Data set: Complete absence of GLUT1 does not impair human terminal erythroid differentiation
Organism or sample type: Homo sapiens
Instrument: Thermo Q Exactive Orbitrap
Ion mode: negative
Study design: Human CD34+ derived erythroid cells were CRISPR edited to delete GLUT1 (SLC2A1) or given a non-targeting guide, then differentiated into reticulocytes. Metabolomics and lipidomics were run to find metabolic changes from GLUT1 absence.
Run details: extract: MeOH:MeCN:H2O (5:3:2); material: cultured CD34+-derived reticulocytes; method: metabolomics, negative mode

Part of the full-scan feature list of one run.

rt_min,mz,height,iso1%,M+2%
2.91,475.3814,1.3e4,-,-
2.91,702.5381,1.2e4,-,-
2.91,704.5986,1.2e4,-,-
2.91,718.4859,1.2e4,-,-
2.91,525.3098,1.2e4,-,-
2.91,842.4638,1.2e4,-,-
2.91,799.5493,1.1e4,-,-
2.91,678.4545,8.4e3,-,-
2.91,122.0313,7.8e3,-,-
2.91,182.9874,7.8e3,-,-
2.91,171.0651,7.6e3,-,-
2.91,139.0135,7.1e3,-,-
2.91,594.3770,3.5e4,32,-
2.91,123.9005,3.1e4,-,-
2.91,427.2181,1.7e4,-,-
2.91,726.4943,8.8e3,-,-
2.92,351.2202,5.9e4,-,-
2.92,166.9925,5.3e4,-,-
2.92,323.2201,4.3e4,-,-
2.92,511.4724,2.7e4,-,-
2.92,897.8124,2.6e4,63,34
2.92,313.1914,1.7e4,-,-
2.92,159.9178,1.3e4,-,-
2.92,613.5588,1.3e4,-,-
2.92,704.9728,1.3e4,-,-
2.92,700.9824,1.1e4,-,-
2.92,337.2357,1.1e4,-,-
2.92,162.9304,9.1e3,-,-
2.92,156.0654,9.0e3,-,-
2.92,239.1282,7.3e3,-,-
2.92,301.2381,5.2e4,-,-
2.92,417.3402,3.3e4,-,-
2.92,118.0144,1.7e4,-,-
2.92,561.4366,1.2e4,-,-
2.92,122.0233,1.1e4,-,-
2.92,149.9931,9.7e3,-,-
2.92,305.0326,9.2e3,-,-
2.92,294.8306,8.9e3,-,-
2.92,495.3173,7.0e3,-,-
2.92,240.0763,6.8e3,-,-
2.92,273.1342,6.3e3,-,-
2.93,168.9881,1.8e4,-,-
2.93,75.0071,1.0e4,-,-
2.93,141.9271,8.5e3,-,-
2.93,199.1330,7.9e3,-,-
2.93,150.0005,7.9e3,-,-
2.93,271.2276,7.5e3,-,-
2.93,120.8951,6.2e3,-,-
2.94,212.9983,1.7e4,-,-
2.94,298.1559,8.5e3,-,-
2.94,199.0965,6.9e3,-,-
2.94,83.9292,1.0e4,-,-
2.94,256.8459,9.2e3,-,-
2.94,818.5460,9.1e3,-,-
2.94,393.2960,6.1e3,-,-
2.94,363.1850,5.8e3,-,-
2.95,142.9235,2.8e4,-,-
2.95,873.4588,1.2e4,-,-
2.95,418.3433,9.0e3,-,-
2.95,571.3255,8.4e3,-,-
2.95,754.5729,8.3e3,-,-
2.95,173.1171,6.4e3,-,-
2.95,868.4793,6.4e3,-,-
2.95,443.2587,5.2e3,-,-
2.95,413.3378,1.5e4,-,-
2.95,166.0133,7.5e3,-,-
2.95,691.5816,7.0e3,-,-
2.95,159.9744,6.6e3,-,-
2.95,168.9982,5.3e3,-,-
2.96,807.5866,1.1e4,-,-
2.96,679.4619,1.1e4,-,-
2.96,704.5975,8.2e3,-,-
2.96,486.2722,7.3e3,-,-
2.96,327.2536,7.1e3,-,-
2.96,113.0592,7.1e3,-,-
2.96,598.3695,7.0e3,-,-
2.96,761.5162,6.9e3,-,-
2.97,127.0386,8.1e3,-,-
2.97,141.9224,7.6e3,-,-
2.97,759.5106,7.0e3,-,-
2.97,236.0957,6.4e3,-,-
2.97,678.4539,5.5e3,-,-
2.97,378.3034,1.0e4,-,-
2.97,241.1075,6.9e3,-,-
2.97,730.5389,6.7e3,-,-
2.97,596.1214,6.1e3,-,-
2.97,691.9636,5.8e3,-,-
2.98,436.2827,1.5e4,-,-
2.98,475.3819,1.3e4,-,-
2.98,98.9375,7.5e3,-,-
2.98,126.9344,6.5e3,-,-
2.98,279.1630,6.3e3,-,-
2.98,163.9107,6.1e3,-,-
2.98,116.9537,5.3e3,-,-
2.99,537.3822,2.1e4,-,-
2.99,248.9727,1.7e4,-,-
2.99,118.8980,1.5e4,-,-
2.99,530.1397,1.2e4,-,-
2.99,116.8925,9.9e3,-,-
2.99,102.0180,9.9e3,-,-
2.99,156.0653,8.9e3,-,-
2.99,207.1050,8.8e3,-,-
2.99,221.0811,7.9e3,-,-
2.99,102.9552,7.3e3,-,-
2.99,135.0436,7.0e3,-,-
2.99,218.8570,6.9e3,-,-
2.99,224.0317,6.6e3,-,-
2.99,819.5939,6.1e3,-,-
2.99,139.0135,6.1e3,-,-
2.99,809.5170,5.3e3,-,-
2.99,124.0388,4.9e3,-,-
2.99,130.9427,2.0e4,-,-
2.99,718.4863,1.2e4,-,-
2.99,215.0319,9.7e3,-,-
2.99,115.0022,7.3e3,-,-
2.99,287.1133,5.6e3,-,-
3.00,745.1376,1.0e4,-,-
3.00,643.5763,1.0e4,-,-
3.00,780.5635,8.6e3,-,-
3.00,683.4474,8.3e3,-,-
3.00,179.9878,5.9e3,-,-
3.00,110.8975,5.5e3,-,-
3.00,799.5493,1.5e4,-,-
3.00,844.6063,8.5e3,-,-
3.00,135.0491,8.5e3,-,-
3.00,127.8958,7.6e3,-,-
3.00,201.1124,7.2e3,-,-
3.00,135.9195,6.7e3,-,-
3.00,257.1390,5.7e3,-,-
3.00,717.4783,5.7e3,-,-
3.01,267.2327,1.4e4,-,-
3.01,393.2773,8.0e3,-,-
3.01,403.3080,7.2e3,-,-
3.01,445.2390,7.1e3,-,-
3.03,307.2639,3.0e4,-,-
3.03,197.0133,9.0e3,-,-
3.03,127.0386,8.0e3,-,-
3.03,693.4746,7.7e3,-,-
3.03,669.2974,6.7e3,-,-
3.03,91.0204,5.5e4,-,-
3.03,645.1299,5.4e4,48,61
3.03,314.0777,3.4e4,-,-
3.03,315.0750,2.7e4,-,-
3.03,441.2492,2.7e4,-,-
3.03,462.2986,1.4e4,-,-
3.03,298.0463,1.1e4,-,-
3.03,800.5518,1.1e4,-,-
3.03,850.6011,8.1e3,-,-
3.03,706.4821,8.0e3,-,-
3.03,754.5747,5.1e3,-,-
3.04,655.1585,2.6e4,65,38
3.04,594.8809,1.8e4,-,-
3.04,704.4707,1.2e4,61,-
3.04,718.4865,1.2e4,-,-
3.04,113.9246,9.5e3,-,-
3.04,679.9640,9.2e3,-,-
3.04,475.3902,9.0e3,-,-
3.04,745.5563,7.6e3,-,-
3.04,785.5048,5.6e3,-,-
3.05,700.4808,2.6e4,-,-
3.05,116.9619,1.0e4,-,-
3.05,507.1208,9.3e3,-,-
3.05,479.3737,8.9e3,-,-
3.05,759.5079,8.3e3,-,-
3.05,425.1846,7.4e3,-,-
3.05,613.5592,7.1e3,-,-
3.06,573.3097,9.6e3,-,-
3.06,431.2107,9.4e3,-,-
3.06,136.9630,8.5e3,-,-
3.06,155.0701,7.8e3,-,-
3.06,279.1631,6.0e3,-,-
3.06,831.6760,5.4e3,-,-
3.06,116.9610,1.0e4,-,-
3.06,90.0261,9.5e3,-,-
3.06,79.9558,6.9e3,-,-
3.06,159.9744,6.3e3,-,-
3.06,595.3849,5.9e3,-,-
3.07,742.5022,9.4e3,-,-
3.07,138.8945,8.9e3,-,-
3.07,199.0966,7.5e3,-,-
3.07,199.1330,7.4e3,-,-
3.07,135.9436,7.1e3,-,-
3.07,115.9478,6.7e3,-,-
3.07,299.0985,6.1e3,-,-
3.07,555.2657,5.3e3,-,-
3.07,115.0022,5.0e3,-,-
3.08,267.1432,8.7e3,-,-
3.08,159.1014,7.0e3,-,-
3.08,845.5654,5.9e3,-,-
3.08,255.0872,4.7e3,-,-
3.09,599.5437,1.9e4,-,-
3.09,818.5475,8.8e3,-,-
3.09,125.8988,7.1e3,-,-
3.09,224.0316,7.0e3,-,-
3.09,118.0283,6.3e3,-,-
3.09,103.0385,5.9e3,-,-
3.09,682.5478,4.8e3,-,-
3.10,794.1683,7.9e3,-,-
3.10,793.1670,7.4e3,-,-
3.10,239.0931,6.8e3,-,-
3.10,535.3507,6.5e3,-,-
3.10,813.5474,6.1e3,-,-
3.10,162.9312,5.7e3,-,-
3.10,791.5997,5.5e3,-,-
3.10,759.6169,5.1e3,-,-
3.10,367.3578,1.2e4,-,-
3.10,513.3568,1.1e4,-,-
3.10,596.3471,8.2e3,-,-
3.10,819.5937,7.7e3,-,-
3.10,231.0867,7.2e3,-,-
3.10,240.0763,6.0e3,-,-
3.10,363.1849,5.1e3,-,-
3.12,258.8639,7.8e3,-,-
3.12,197.0134,7.4e3,-,-
3.12,403.3061,3.3e4,-,-
3.12,393.2774,3.0e4,-,-
3.12,417.3221,1.3e4,-,-
3.12,395.2741,8.3e3,-,-
3.12,536.4046,5.2e3,-,-
3.13,433.3320,1.1e4,-,-
3.13,198.0632,8.5e3,-,-
3.13,515.2803,8.3e3,-,-
3.13,150.8881,7.8e3,-,-
3.13,378.3032,7.4e3,-,-
3.13,183.0035,6.8e3,-,-
3.13,107.9217,6.6e3,-,-
3.13,655.4212,1.7e4,-,-
3.13,745.5576,9.5e3,-,-
3.13,139.0135,7.5e3,-,-
3.13,213.1851,7.4e3,-,-
3.13,279.2324,7.2e3,-,-
3.13,168.9982,7.2e3,-,-
3.13,327.1800,6.8e3,-,-
3.13,691.9644,5.6e3,-,-
3.13,572.3269,4.3e3,-,-
3.15,138.8945,8.5e3,-,-
3.15,142.9427,6.4e3,-,-
3.15,234.8192,6.2e3,-,-
3.15,229.1074,5.4e3,-,-
3.15,185.1536,4.6e3,-,-
3.15,465.3579,2.0e4,-,-
3.15,474.2218,7.2e3,-,-
3.15,816.5318,6.5e3,-,-
3.16,599.5436,1.9e4,40,-
3.16,116.9620,1.2e4,-,-
3.16,171.0651,8.4e3,-,-
3.16,273.1341,7.4e3,-,-
3.16,878.5108,7.2e3,-,-
3.16,803.5638,6.6e3,-,-
3.16,465.3059,5.5e3,-,-
3.16,128.9313,5.5e3,-,-
3.17,816.4487,1.2e4,-,-
3.17,116.8932,1.2e4,-,-
3.17,702.5378,1.0e4,-,-
3.17,687.4728,9.7e3,-,-
3.17,611.3286,9.5e3,-,-
3.17,337.2052,9.2e3,-,-
3.17,218.8572,8.5e3,-,-
3.17,868.4788,8.1e3,-,-
3.17,850.6008,8.0e3,-,-
3.17,150.0005,7.7e3,-,-
3.17,691.5826,6.6e3,-,-
3.17,412.1701,4.6e3,-,-
3.17,118.0283,5.8e3,-,-
3.18,127.0386,6.9e3,-,-
3.18,763.5691,5.6e3,-,-
3.19,431.3161,1.0e4,-,-
3.19,679.4621,8.8e3,-,-
3.19,257.1391,6.6e3,-,-
3.20,116.9609,1.2e4,-,-
3.20,295.2638,1.1e4,-,-
3.20,842.4636,9.4e3,-,-
3.20,573.3101,8.9e3,-,-
3.20,173.1170,6.9e3,-,-
3.20,267.1433,6.9e3,-,-
3.20,163.9107,5.7e3,-,-
3.21,536.4052,5.9e3,-,-
3.21,515.2808,8.5e3,-,-
3.21,239.1283,7.2e3,-,-
3.21,669.2970,6.6e3,-,-
3.22,135.9695,5.1e4,-,-
3.22,309.1737,1.7e4,-,-
3.22,115.0022,1.1e4,-,-
3.22,139.0135,9.2e3,-,-
3.22,107.9216,8.8e3,-,-
3.22,236.0956,8.6e3,-,-
3.22,122.0313,8.2e3,-,-
3.22,97.0642,7.2e3,-,-
3.22,344.1734,7.1e3,-,-
3.22,175.0420,6.1e3,-,-
3.22,181.0244,5.7e3,-,-
3.22,462.1161,5.7e3,-,-
3.22,392.2832,4.9e3,-,-
3.23,696.9568,1.1e4,-,-
3.23,613.5589,7.0e3,-,-
3.23,801.4561,6.3e3,-,-
3.23,255.1961,6.2e3,-,-
3.23,130.0493,6.1e3,-,-
3.23,155.0004,5.9e3,-,-
3.23,199.1330,7.9e3,-,-
3.23,182.9876,7.2e3,-,-
3.23,179.9878,6.1e3,-,-
3.23,349.0547,5.1e3,-,-
3.24,97.9297,1.3e4,-,-
3.24,570.4652,9.4e3,-,-
3.24,144.0441,7.7e3,-,-
3.25,759.5084,1.2e4,-,-
3.25,431.2129,9.8e3,-,-
3.25,452.2934,6.6e3,-,-
3.25,367.2145,6.1e3,-,-
3.25,887.5637,5.7e3,-,-
3.26,203.0736,5.5e3,-,-
3.26,847.5813,1.6e4,-,-
3.26,718.9882,1.5e4,-,-
3.26,221.0810,9.5e3,-,-
3.26,215.0320,7.6e3,-,-
3.26,156.0653,7.0e3,-,-
3.26,596.3469,5.6e3,-,-
3.26,213.1852,5.0e3,-,-
3.26,213.0146,5.0e3,-,-
3.27,786.6723,9.9e3,-,-
3.27,571.2401,9.3e3,-,-
3.27,107.9216,9.1e3,-,-
3.27,357.1219,8.7e3,-,-
3.27,647.3055,8.5e3,-,-
3.27,682.5907,8.2e3,-,-
3.27,791.5537,7.8e3,-,-
3.27,536.4036,7.6e3,-,-
3.27,412.1714,6.9e3,-,-
3.27,596.1204,5.7e3,-,-
3.28,271.2274,7.7e3,-,-
3.28,135.0436,9.0e3,-,-
3.28,234.8193,8.4e3,-,-
3.28,869.1840,7.6e3,-,-
3.28,715.6095,6.9e3,-,-
3.28,150.9875,5.1e3,-,-
3.29,114.9476,5.9e4,-,-
3.29,162.9124,2.9e4,-,-
3.29,266.1510,1.9e4,-,-
3.29,126.9034,1.7e4,-,-
3.29,295.2638,1.6e4,-,-
3.29,113.9246,1.0e4,-,-
3.29,801.4566,9.9e3,-,-
3.29,904.5332,9.4e3,-,-
3.29,327.1799,9.1e3,-,-
3.29,730.5380,8.4e3,-,-
3.29,622.4866,8.3e3,-,-
3.29,827.5613,8.1e3,-,-
3.29,720.1493,7.7e3,-,-
3.29,823.6443,7.5e3,-,-
3.29,819.5923,7.2e3,-,-
3.29,139.0134,7.2e3,-,-
3.29,337.0168,7.1e3,-,-
3.29,239.1283,5.3e3,-,-
3.29,125.0592,4.2e3,-,-
3.30,133.9903,9.1e3,-,-
3.31,145.0855,6.4e3,-,-
3.31,850.6008,5.9e3,-,-
3.31,752.5314,5.8e3,-,-
3.31,848.4733,5.5e3,-,-
3.32,498.0928,7.5e3,-,-
3.33,116.8923,1.2e4,-,-
3.33,547.2500,1.0e4,-,-
3.33,267.1434,8.1e3,-,-
3.33,369.3005,1.1e4,-,-
3.33,97.0642,6.5e3,-,-
3.34,673.4573,1.2e4,-,-
3.34,679.4632,9.7e3,-,-
3.34,767.5189,9.3e3,-,-
3.34,423.0736,7.7e3,-,-
3.34,279.1630,6.8e3,-,-
3.34,99.0071,5.8e3,-,-
3.35,691.9654,6.4e3,-,-
3.35,430.2147,4.8e4,-,-
3.35,136.8973,2.0e4,-,-
3.35,842.4628,1.2e4,-,-
3.35,594.8806,1.2e4,-,-
3.35,742.5030,9.9e3,-,-
3.35,833.6089,9.5e3,-,-
3.35,294.8307,8.7e3,-,-
3.35,822.6493,8.7e3,-,-
3.35,643.5770,8.2e3,-,-
3.35,763.5685,8.0e3,-,-
3.35,366.1650,6.0e3,-,-
3.35,181.0243,5.6e3,-,-
3.36,163.0420,7.3e3,-,-
3.37,513.3569,1.6e4,-,-
3.37,770.5659,1.0e4,-,-
3.37,904.5347,8.7e3,-,-
3.37,236.0956,8.7e3,-,-
3.37,801.4559,7.9e3,-,-
3.37,347.0934,6.8e3,-,-
3.37,813.5448,6.6e3,-,-
3.37,240.0812,6.0e3,-,-
3.37,718.9883,1.5e4,-,-
3.37,672.9553,1.3e4,-,-
3.37,745.5576,9.8e3,-,-
3.37,803.5633,9.1e3,-,-
3.38,326.1874,2.7e4,-,-
3.38,68.9941,1.6e4,-,-
